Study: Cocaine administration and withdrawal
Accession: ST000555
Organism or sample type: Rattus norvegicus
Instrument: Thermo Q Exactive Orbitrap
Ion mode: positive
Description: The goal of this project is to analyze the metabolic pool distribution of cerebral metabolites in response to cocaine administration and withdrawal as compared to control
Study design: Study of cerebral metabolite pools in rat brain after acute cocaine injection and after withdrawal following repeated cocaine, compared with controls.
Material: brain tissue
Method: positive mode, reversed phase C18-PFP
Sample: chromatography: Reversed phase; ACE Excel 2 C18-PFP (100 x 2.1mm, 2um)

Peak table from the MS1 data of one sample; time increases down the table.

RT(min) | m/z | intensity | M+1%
3.11 | 993.8 | 4.7e4 | -
3.11 | 653.8 | 4.5e4 | -
3.11 | 793.1 | 4.4e4 | 48
3.11 | 838.3 | 4.1e4 | -
3.11 | 835.8 | 3.7e4 | -
3.11 | 325.2 | 3.4e4 | -
3.11 | 560.1 | 2.7e4 | -
3.12 | 605.9 | 1.0e5 | -
3.12 | 658.3 | 1.0e5 | -
3.12 | 660.0 | 6.7e4 | -
3.12 | 925.8 | 6.1e4 | -
3.12 | 805.7 | 6.0e4 | -
3.12 | 798.5 | 5.3e4 | -
3.12 | 639.2 | 4.5e4 | -
3.12 | 617.7 | 4.4e4 | -
3.12 | 769.1 | 4.3e4 | -
3.12 | 746.4 | 3.7e4 | -
3.12 | 883.6 | 3.7e4 | -
3.12 | 622.6 | 3.4e4 | -
3.12 | 638.3 | 3.4e4 | -
3.12 | 747.2 | 3.4e4 | -
3.12 | 655.9 | 3.3e4 | -
3.12 | 565.2 | 3.3e4 | -
3.12 | 779.7 | 3.1e4 | -
3.12 | 604.6 | 2.9e4 | -
3.12 | 677.0 | 2.9e4 | -
3.12 | 961.8 | 2.9e4 | -
3.12 | 564.1 | 2.7e4 | -
3.12 | 694.8 | 9.0e4 | -
3.12 | 748.0 | 5.7e4 | -
3.12 | 805.1 | 4.7e4 | -
3.12 | 304.1 | 3.1e4 | -
3.13 | 909.0 | 9.9e4 | -
3.13 | 748.6 | 8.3e4 | 19
3.13 | 959.4 | 8.3e4 | -
3.13 | 908.1 | 5.1e4 | -
3.13 | 751.1 | 5.0e4 | -
3.13 | 896.4 | 4.1e4 | 76
3.13 | 849.5 | 3.8e4 | 76
3.13 | 841.8 | 3.6e4 | -
3.13 | 502.2 | 3.2e4 | -
3.13 | 830.2 | 3.2e4 | -
3.13 | 724.4 | 3.0e4 | -
3.13 | 602.8 | 3.0e4 | -
3.13 | 672.3 | 2.6e4 | -
3.14 | 664.2 | 4.8e4 | -
3.14 | 307.3 | 4.1e4 | -
3.14 | 754.5 | 3.4e4 | -
3.14 | 561.5 | 3.3e4 | -
3.14 | 582.6 | 3.1e4 | -
3.14 | 845.1 | 3.0e4 | -
3.14 | 858.5 | 2.8e4 | -
3.14 | 625.5 | 2.7e4 | -
3.15 | 594.4 | 5.2e4 | -
3.15 | 228.1 | 4.7e4 | -
3.15 | 728.2 | 4.0e4 | -
3.15 | 847.9 | 2.8e4 | -
3.15 | 926.9 | 2.7e4 | -
3.15 | 960.5 | 6.1e4 | 49
3.15 | 826.2 | 5.2e4 | -
3.15 | 959.0 | 4.4e4 | -
3.16 | 839.1 | 5.7e4 | 81
3.16 | 592.5 | 4.1e4 | -
3.16 | 729.1 | 3.1e4 | -
3.16 | 359.3 | 3.1e4 | -
3.16 | 584.5 | 3.0e4 | -
3.16 | 737.4 | 2.8e4 | -
3.17 | 583.1 | 5.7e4 | -
3.17 | 732.6 | 3.6e4 | -
3.17 | 754.0 | 3.7e4 | -
3.17 | 503.1 | 2.7e4 | -
3.18 | 791.9 | 8.9e4 | 67
3.18 | 588.1 | 5.0e4 | -
3.18 | 755.6 | 3.9e4 | -
3.18 | 726.2 | 3.7e4 | -
3.18 | 777.9 | 3.6e4 | -
3.18 | 191.1 | 3.6e4 | -
3.18 | 525.4 | 3.6e4 | -
3.19 | 785.3 | 1.2e5 | 59
3.19 | 174.1 | 9.6e4 | -
3.19 | 583.3 | 6.8e4 | -
3.19 | 816.2 | 5.8e4 | -
3.19 | 723.5 | 5.3e4 | -
3.19 | 915.3 | 3.7e4 | 93
3.19 | 948.7 | 3.6e4 | -
3.19 | 913.1 | 3.4e4 | -
3.19 | 361.2 | 3.0e4 | -
3.19 | 996.0 | 2.9e4 | -
3.19 | 764.7 | 8.6e4 | -
3.19 | 241.1 | 8.3e4 | -
3.19 | 218.2 | 8.1e4 | -
3.19 | 637.4 | 7.6e4 | -
3.19 | 250.2 | 6.0e4 | -
3.19 | 834.4 | 4.0e4 | -
3.19 | 880.9 | 3.7e4 | 50
3.19 | 914.7 | 3.7e4 | -
3.19 | 232.1 | 3.7e4 | -
3.19 | 732.1 | 3.6e4 | -
3.19 | 808.8 | 3.4e4 | -
3.19 | 313.2 | 3.4e4 | -
